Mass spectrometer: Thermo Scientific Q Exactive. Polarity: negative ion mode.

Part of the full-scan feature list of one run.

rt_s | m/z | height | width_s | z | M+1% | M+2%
600 | 259.082 | 4.5e5 | 7 | 1 | 13 | -
600 | 245.103 | 3.8e5 | 8 | 1 | 12 | -
600 | 199.969 | 3.6e5 | 7 | - | - | -
600 | 304.061 | 3.0e5 | 6 | - | - | -
600 | 303.109 | 2.8e5 | 6 | 1 | 19 | -
600 | 257.103 | 2.8e5 | 13 | - | - | -
600 | 224.060 | 2.6e5 | 5 | - | - | -
600 | 279.095 | 2.6e5 | 6 | - | - | -
600 | 125.024 | 2.2e5 | 6 | - | - | -
600 | 290.071 | 2.1e5 | 6 | - | - | -
600 | 196.025 | 2.1e5 | 7 | - | - | -
600 | 181.014 | 2.0e5 | 7 | - | - | -
600 | 129.092 | 1.8e5 | 272 | - | - | -
600 | 275.114 | 1.7e5 | 8 | - | - | -
600 | 169.087 | 1.6e5 | 11 | - | - | -
601 | 159.030 | 7.4e5 | 6 | 1 | 7 | -
601 | 227.068 | 5.3e5 | 6 | 1 | 11 | -
601 | 213.077 | 4.6e5 | 6 | 1 | 11 | -
601 | 219.051 | 2.1e5 | 7 | - | - | -
601 | 247.082 | 2.0e5 | 6 | - | - | -
601 | 200.020 | 1.6e5 | 6 | - | - | -
601 | 171.030 | 1.6e5 | 8 | - | - | -
601 | 143.035 | 2.7e5 | 7 | - | - | -
601 | 127.040 | 4.2e5 | 8 | - | - | -
602 | 273.098 | 1.3e6 | 6 | 1 | 12 | -
602 | 224.024 | 1.1e6 | 6 | 1 | 6 | 4
602 | 217.035 | 7.1e5 | 8 | - | - | -
602 | 135.030 | 5.4e5 | 12 | - | - | -
602 | 320.056 | 5.3e5 | 7 | 1 | 11 | -
602 | 254.982 | 3.9e5 | 6 | - | - | -
602 | 350.110 | 2.1e5 | 8 | - | - | -
602 | 152.986 | 8.2e5 | 5 | - | - | -
602 | 165.040 | 4.6e5 | 12 | - | - | -
602 | 228.088 | 2.6e5 | 6 | - | - | -
602 | 72.993 | 2.4e5 | 42 | - | - | -
602 | 233.067 | 1.9e5 | 12 | - | - | -
603 | 231.051 | 3.8e5 | 10 | - | - | -
603 | 177.096 | 2.6e5 | 24 | - | - | -
603 | 157.051 | 7.2e5 | 11 | 1 | 9 | -
603 | 362.103 | 6.5e5 | 6 | 1 | 14 | -
603 | 115.077 | 5.7e5 | 29 | - | - | -
603 | 178.072 | 2.5e5 | 9 | - | - | -
604 | 101.061 | 2.2e5 | 31 | - | - | -
604 | 205.072 | 2.3e5 | 11 | - | - | -
604 | 144.958 | 2.2e5 | 2 | - | - | -
605 | 145.071 | 2.9e5 | 3 | - | - | -
605 | 184.025 | 5.9e5 | 7 | 1 | 8 | -
606 | 140.035 | 6.0e5 | 7 | - | - | -
606 | 96.046 | 4.5e5 | 7 | - | - | -
606 | 113.061 | 3.5e5 | 8 | - | - | -
607 | 187.061 | 6.8e5 | 22 | 1 | 9 | -
607 | 301.130 | 1.6e5 | 29 | - | - | -
607 | 166.996 | 5.1e5 | 8 | - | - | -
608 | 229.992 | 6.7e5 | 7 | 1 | 7 | -
608 | 230.047 | 1.6e5 | 13 | - | - | -
609 | 102.028 | 3.2e5 | 10 | 1 | 15 | -
609 | 175.025 | 2.0e5 | 18 | - | - | -
609 | 348.087 | 4.3e5 | 9 | - | - | -
609 | 147.018 | 3.6e5 | 10 | - | - | -
609 | 126.905 | 3.3e5 | 27 | - | - | -
609 | 175.061 | 6.8e5 | 10 | - | - | -
610 | 71.014 | 3.8e5 | 21 | - | - | -
610 | 150.039 | 3.6e5 | 15 | - | - | -
610 | 292.011 | 1.9e5 | 9 | - | - | -
610 | 253.087 | 5.4e5 | 9 | 1 | 12 | -
611 | 145.071 | 2.8e5 | 3 | - | - | -
611 | 206.010 | 3.6e5 | 8 | 1 | 11 | -
611 | 144.960 | 3.2e5 | 10 | - | - | -
612 | 106.041 | 4.8e5 | 1 | - | - | -
612 | 125.007 | 3.2e5 | 6 | - | - | -
612 | 271.004 | 7.5e5 | 6 | 1 | 4 | 9
612 | 249.022 | 7.1e5 | 5 | - | - | -
612 | 164.000 | 2.1e5 | 7 | - | - | -
613 | 79.957 | 3.4e5 | 7 | - | - | -
613 | 125.011 | 8.1e5 | 7 | - | - | -
614 | 123.964 | 4.2e5 | 4 | - | - | -
615 | 208.985 | 5.6e5 | 10 | - | - | -
616 | 130.040 | 1.8e5 | 10 | - | - | -
617 | 262.070 | 2.9e5 | 34 | 1 | 13 | -
617 | 241.012 | 1.6e5 | 8 | - | - | -
621 | 302.046 | 5.4e5 | 23 | 1 | 12 | 6
621 | 278.001 | 1.7e5 | 28 | - | - | -
622 | 106.041 | 4.1e5 | 2 | - | - | -
622 | 235.954 | 2.7e5 | 47 | - | - | -
623 | 126.905 | 4.1e5 | 16 | - | - | -
626 | 201.077 | 2.2e5 | 9 | 1 | 13 | -
627 | 116.032 | 2.8e5 | 5 | - | - | -
627 | 173.046 | 1.4e6 | 10 | 1 | 8 | -
627 | 85.029 | 2.6e5 | 35 | - | - | -
628 | 116.032 | 3.5e5 | 2 | - | - | -
628 | 202.049 | 1.8e5 | 36 | - | - | -
630 | 116.032 | 4.2e5 | 3 | - | - | -
630 | 116.111 | 2.7e5 | 3 | - | - | -
631 | 116.033 | 4.3e5 | 2 | - | - | -
631 | 224.041 | 1.6e5 | 9 | - | - | -
631 | 99.045 | 6.9e5 | 11 | 1 | 6 | -
632 | 101.061 | 3.5e5 | 65 | 1 | 7 | -
633 | 116.111 | 5.2e5 | 2 | - | - | -
634 | 116.032 | 5.7e5 | 2 | - | - | -
634 | 126.905 | 4.2e5 | 6 | - | - | -
634 | 176.984 | 1.6e5 | 61 | - | - | -
634 | 119.017 | 1.3e6 | 36 | - | - | -
635 | 111.009 | 2.7e5 | 10 | - | - | -
635 | 259.130 | 2.4e5 | 19 | - | - | -
635 | 116.111 | 6.2e5 | 1 | - | - | -
635 | 116.031 | 4.8e5 | 3 | - | - | -
636 | 189.041 | 3.2e5 | 9 | 1 | 8 | -
637 | 116.111 | 6.9e5 | 2 | - | - | -
638 | 116.112 | 7.3e5 | 3 | - | - | -
638 | 172.958 | 2.8e5 | 65 | - | - | -
639 | 116.032 | 8.8e5 | 9 | - | - | -
640 | 126.905 | 4.4e5 | 7 | - | - | -
640 | 116.025 | 2.6e5 | 4 | - | - | -
640 | 148.044 | 7.9e5 | 2 | - | - | -
641 | 119.017 | 1.3e6 | 5 | - | - | -
642 | 124.984 | 3.1e5 | 41 | - | - | -
642 | 198.075 | 5.9e5 | 31 | - | - | -
642 | 116.111 | 8.4e5 | 7 | - | - | -
643 | 119.017 | 1.3e6 | 3 | - | - | -
643 | 116.120 | 3.0e5 | 6 | - | - | -
643 | 118.076 | 2.7e5 | 32 | - | - | -
644 | 181.010 | 2.9e5 | 40 | - | - | -
644 | 212.060 | 2.1e5 | 25 | - | - | -
644 | 201.077 | 2.1e5 | 9 | - | - | -
645 | 156.064 | 1.9e5 | 26 | - | - | -
645 | 119.017 | 1.3e6 | 4 | - | - | -
646 | 114.936 | 1.1e6 | 51 | - | - | -
646 | 76.970 | 2.3e5 | 79 | - | - | -
646 | 130.987 | 1.6e5 | 6 | - | - | -
647 | 96.977 | 1.7e5 | 75 | - | - | -
648 | 116.112 | 8.5e5 | 5 | 1 | 6 | -
648 | 113.025 | 2.2e5 | 19 | - | - | -
648 | 116.030 | 2.7e5 | 2 | - | - | -
649 | 87.045 | 8.4e5 | 13 | 1 | 6 | -
649 | 132.038 | 6.2e5 | 11 | 1 | 4 | -
649 | 126.905 | 4.8e5 | 13 | - | - | -
650 | 116.120 | 3.1e5 | 6 | - | - | -
651 | 119.017 | 1.2e6 | 3 | - | - | -
651 | 173.009 | 8.1e5 | 11 | - | - | -
651 | 116.113 | 6.7e5 | 3 | - | - | -
651 | 116.024 | 2.9e5 | 5 | - | - | -
651 | 116.032 | 8.9e5 | 8 | - | - | -
651 | 273.053 | 1.8e5 | 8 | - | - | -
652 | 187.061 | 2.4e5 | 10 | - | - | -
652 | 116.120 | 2.7e5 | 5 | - | - | -
653 | 106.041 | 3.6e5 | 4 | - | - | -
653 | 116.032 | 6.3e5 | 2 | 1 | 10 | -
654 | 202.072 | 1.7e5 | 9 | - | - | -
654 | 114.936 | 1.1e6 | 3 | - | - | -
654 | 116.023 | 2.5e5 | 3 | - | - | -
655 | 116.972 | 1.8e5 | 3 | - | - | -
655 | 116.112 | 6.7e5 | 11 | - | - | -
656 | 126.905 | 4.7e5 | 6 | - | - | -
656 | 116.120 | 2.3e5 | 3 | - | - | -
656 | 253.087 | 1.6e5 | 10 | - | - | -
657 | 114.936 | 1.0e6 | 1 | - | - | -
657 | 116.032 | 6.6e5 | 5 | - | - | -
657 | 116.024 | 2.2e5 | 6 | - | - | -
657 | 219.176 | 1.8e5 | 93 | - | - | -
657 | 189.077 | 1.8e5 | 16 | - | - | -
658 | 363.098 | 3.2e5 | 8 | - | - | -
658 | 116.110 | 3.1e5 | 7 | - | - | -
660 | 114.936 | 1.1e6 | 3 | - | - | -
660 | 116.113 | 4.3e5 | 6 | - | - | -
660 | 173.046 | 4.0e5 | 11 | - | - | -
660 | 117.038 | 1.6e5 | 6 | - | - | -
662 | 116.973 | 2.0e5 | 6 | - | - | -
662 | 117.038 | 1.9e5 | 2 | - | - | -
662 | 114.936 | 1.1e6 | 4 | 1 | 3 | -
662 | 126.905 | 4.4e5 | 2 | - | - | -
663 | 244.973 | 1.6e5 | 6 | - | - | -
663 | 184.995 | 3.5e5 | 2 | - | - | -
664 | 247.945 | 1.7e5 | 5 | - | - | -
664 | 302.156 | 7.4e5 | 26 | - | - | -
664 | 102.056 | 1.7e5 | 27 | - | - | -
664 | 148.044 | 3.7e5 | 10 | 1 | 8 | -
665 | 248.197 | 1.8e5 | 5 | - | - | -
665 | 116.973 | 2.0e5 | 4 | - | - | -
666 | 114.936 | 1.1e6 | 4 | - | - | -
666 | 116.032 | 3.7e5 | 3 | - | - | -
667 | 185.155 | 3.9e5 | 5 | - | - | -
667 | 116.111 | 3.3e5 | 2 | - | - | -
667 | 136.052 | 7.8e5 | 8 | - | - | -
668 | 116.032 | 3.3e5 | 3 | - | - | -
668 | 116.973 | 2.0e5 | 11 | - | - | -
668 | 131.091 | 4.0e5 | 51 | - | - | -
669 | 247.948 | 2.3e5 | 17 | - | - | -
669 | 91.031 | 2.9e5 | 8 | - | - | -
671 | 106.041 | 2.7e5 | 2 | - | - | -
671 | 116.033 | 2.3e5 | 8 | - | - | -
671 | 185.175 | 2.1e5 | 6 | - | - | -
672 | 250.076 | 4.9e5 | 40 | - | - | -
672 | 184.979 | 2.2e5 | 9 | - | - | -
672 | 128.072 | 3.0e5 | 24 | - | - | -
672 | 248.198 | 2.4e5 | 9 | - | - | -
672 | 221.159 | 1.6e5 | 11 | - | - | -
673 | 273.053 | 2.8e5 | 8 | - | - | -
673 | 106.041 | 2.7e5 | 1 | - | - | -
673 | 75.000 | 3.2e5 | 10 | - | - | -
673 | 459.136 | 1.6e5 | 7 | - | - | -
